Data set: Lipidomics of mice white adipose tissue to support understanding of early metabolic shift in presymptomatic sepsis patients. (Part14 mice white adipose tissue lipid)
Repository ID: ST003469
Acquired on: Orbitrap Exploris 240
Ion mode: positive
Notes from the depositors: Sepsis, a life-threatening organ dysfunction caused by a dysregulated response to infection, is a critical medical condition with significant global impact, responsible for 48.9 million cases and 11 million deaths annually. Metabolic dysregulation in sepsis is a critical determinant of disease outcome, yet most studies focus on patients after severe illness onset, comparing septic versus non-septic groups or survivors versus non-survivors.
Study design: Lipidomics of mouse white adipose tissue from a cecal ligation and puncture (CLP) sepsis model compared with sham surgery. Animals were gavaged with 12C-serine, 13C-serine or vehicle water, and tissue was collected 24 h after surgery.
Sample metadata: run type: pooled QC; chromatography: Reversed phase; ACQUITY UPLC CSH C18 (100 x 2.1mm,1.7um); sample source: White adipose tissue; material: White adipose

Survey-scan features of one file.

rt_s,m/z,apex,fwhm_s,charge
903,1138.443,2.0e6,3,1
903,1306.310,6.4e5,10,1
904,1041.282,2.4e6,4,1
904,1040.282,2.3e6,4,-
904,953.262,1.5e6,5,2
905,355.070,8.8e5,5,1
905,299.062,8.1e5,5,-
905,268.978,6.1e5,4,-
905,202.078,4.4e6,5,1
905,1364.435,2.5e6,5,1
905,1378.447,2.3e6,4,1
905,1337.202,1.8e6,4,1
905,1337.244,1.7e6,5,1
905,1337.625,1.6e6,4,1
905,1336.201,1.2e6,3,-
905,203.086,9.6e5,5,-
905,1337.580,8.2e5,5,-
905,1260.329,8.2e5,3,1
905,1400.464,8.1e5,4,1
905,359.028,7.8e5,4,-
905,1322.388,7.6e5,4,1
905,804.234,6.5e5,3,2
905,1259.319,6.3e5,5,-
906,788.677,1.2e6,5,1
906,1377.446,6.8e5,5,-
907,812.654,1.2e6,4,1
907,921.314,8.5e5,3,1
907,1394.371,8.4e5,7,1
907,920.312,7.3e5,4,-
907,1340.304,3.0e6,16,1
907,1459.329,9.5e5,17,-
907,1278.360,8.4e5,3,1
908,1352.345,3.6e6,3,1
908,1409.415,1.8e6,3,-
908,1408.414,1.2e6,3,-
909,1299.348,1.3e6,12,1
909,1305.311,6.1e5,5,-
909,1249.250,5.4e6,6,1
910,1248.250,4.2e6,6,-
911,1110.360,1.6e6,3,1
911,1488.319,8.4e5,23,1
912,1220.346,2.4e6,3,-
912,1369.386,2.0e6,3,1
912,1075.307,1.9e6,3,-
912,1000.288,1.8e6,3,1
912,1114.356,1.5e6,4,-
912,925.270,1.5e6,9,-
912,851.251,1.4e6,19,-
912,1372.383,1.3e6,5,1
912,1188.373,9.6e5,3,-
912,1447.377,8.3e5,8,1
912,927.269,7.9e5,3,1
913,990.273,1.8e6,4,2
913,1038.357,5.6e6,4,1
913,723.582,7.6e5,11,-
914,1349.448,1.3e6,4,1
914,1348.448,9.4e5,4,-
914,759.673,7.7e5,10,-
915,1467.007,1.8e6,5,1
917,841.746,5.8e6,3,2
917,841.246,3.5e6,4,-
917,1356.309,1.1e6,8,-
918,1438.457,2.6e6,3,1
918,1452.466,2.2e6,3,1
918,1411.201,1.3e6,3,1
918,1411.614,9.6e5,3,-
918,1410.201,9.2e5,3,-
918,1433.357,9.0e5,5,1
918,1410.661,8.7e5,3,1
918,1451.459,8.1e5,3,-
918,1414.658,7.3e5,3,-
918,355.070,6.6e5,5,-
918,1334.343,6.2e5,3,1
919,1212.464,2.1e6,3,1
919,1296.363,2.0e6,3,-
919,1188.283,8.3e5,7,1
920,1114.297,1.4e6,3,1
921,1353.386,6.6e5,4,1
921,1426.368,2.2e6,4,1
922,1027.283,1.9e6,3,2
927,1128.315,7.8e6,4,1
927,1366.403,5.1e6,3,1
927,1184.378,1.5e6,4,1
927,1423.467,8.7e5,4,1
929,1112.375,3.0e6,4,1
929,1469.023,9.9e5,5,1
931,1064.792,3.4e6,4,2
931,1064.292,1.5e6,4,-
933,1286.483,1.5e6,4,1
934,1189.313,8.5e5,3,1
934,1188.311,7.0e5,3,-
936,868.739,1.6e6,5,1
936,873.694,8.3e5,5,1
937,1440.423,3.0e6,3,1
939,894.755,3.1e6,4,1
939,899.710,1.5e6,4,1
939,915.684,1.1e6,3,1
939,1101.302,1.2e6,4,2
940,1202.334,5.4e6,4,1
940,1260.397,1.4e6,4,1
940,1258.397,1.0e6,4,1
942,1186.394,1.5e6,3,1
945,1360.502,1.5e6,3,1
947,1138.312,9.7e5,4,2
948,818.723,8.0e5,5,1
951,844.739,2.4e6,7,1
951,849.694,1.2e6,6,1
951,865.669,7.9e5,6,1
951,900.800,6.8e5,7,1
952,870.755,7.5e6,6,1
952,1277.354,5.2e6,3,1
952,1276.353,4.1e6,3,-
952,875.710,3.4e6,6,1
952,891.684,2.1e6,5,1
952,926.816,1.4e6,7,1
952,912.802,1.2e6,6,1
953,1332.417,9.9e5,3,1
954,1260.413,1.0e6,3,1
954,1175.320,6.1e5,5,2
955,901.726,6.6e6,4,1
955,917.700,4.0e6,4,1
955,952.833,3.3e6,5,1
955,938.818,2.6e6,4,1
955,924.801,1.6e6,5,1
956,700.628,7.8e6,9,1
956,1378.458,6.0e6,4,1
956,756.690,5.4e6,9,1
956,742.675,2.3e6,9,1
956,728.659,2.2e6,6,1
956,1435.522,1.4e6,3,1
956,721.553,1.3e6,9,1
956,683.601,1.2e6,9,1
956,1434.521,9.4e5,4,-
957,705.583,5.8e6,9,1
960,862.270,8.1e5,4,2
962,1212.830,1.0e6,4,2
964,1350.372,3.0e6,3,1
964,1407.436,9.5e5,3,1
964,1406.435,6.3e5,4,-
967,1452.477,3.3e6,3,1
967,825.695,6.9e5,5,1
968,820.739,1.5e6,5,1
968,846.755,6.3e6,4,1
968,900.279,4.1e6,4,2
968,851.710,3.0e6,4,1
968,899.279,1.8e6,4,-
968,867.684,1.6e6,4,1
968,888.802,1.1e6,5,1
969,902.818,1.5e6,6,1
970,877.726,6.4e6,5,1
970,893.700,3.5e6,5,1
971,928.832,6.0e6,4,1
971,914.818,3.1e6,5,1
972,903.741,7.7e6,4,1
972,954.848,6.9e6,4,1
972,919.715,4.5e6,4,1
972,940.833,3.7e6,4,1
972,926.817,2.6e6,4,1
974,1425.392,3.0e6,3,1
974,1424.391,2.1e6,4,-
976,1100.313,6.1e6,3,-
976,936.289,2.0e6,3,2
983,1137.322,3.8e6,3,2
984,829.799,3.0e6,4,1
984,834.754,1.6e6,4,1
984,885.861,9.1e5,4,1
984,850.728,6.7e5,4,1
984,973.298,1.7e6,3,2
984,1498.410,7.3e5,4,1
985,796.739,1.1e6,5,1
985,822.755,9.1e5,5,1
986,848.770,4.9e6,5,1
986,904.832,2.3e6,5,1
986,853.726,2.1e6,5,1
986,869.699,1.0e6,5,1
986,890.818,9.5e5,5,1
987,930.848,5.6e6,4,1
987,879.741,5.4e6,4,1
987,956.864,4.1e6,3,1
987,895.715,2.9e6,4,1
987,916.833,2.5e6,4,1
987,928.833,1.7e6,4,1
988,905.757,4.2e6,4,1
988,921.731,2.3e6,5,1
988,942.849,1.9e6,4,1
988,926.817,6.2e5,5,1
989,1174.331,2.8e6,3,2
991,1010.307,1.1e6,3,2
995,1211.841,3.7e6,3,2
995,1211.340,1.5e6,3,-
998,1047.817,1.8e6,3,2
998,1047.317,8.5e5,3,-
1001,1248.350,1.0e6,3,2
1002,876.802,2.6e6,5,1
1002,850.786,1.7e6,5,1
1002,881.757,1.3e6,5,1
1002,855.741,8.5e5,5,1
1002,906.848,8.4e5,5,1
1002,897.731,6.9e5,5,1
1003,902.817,2.3e6,5,1
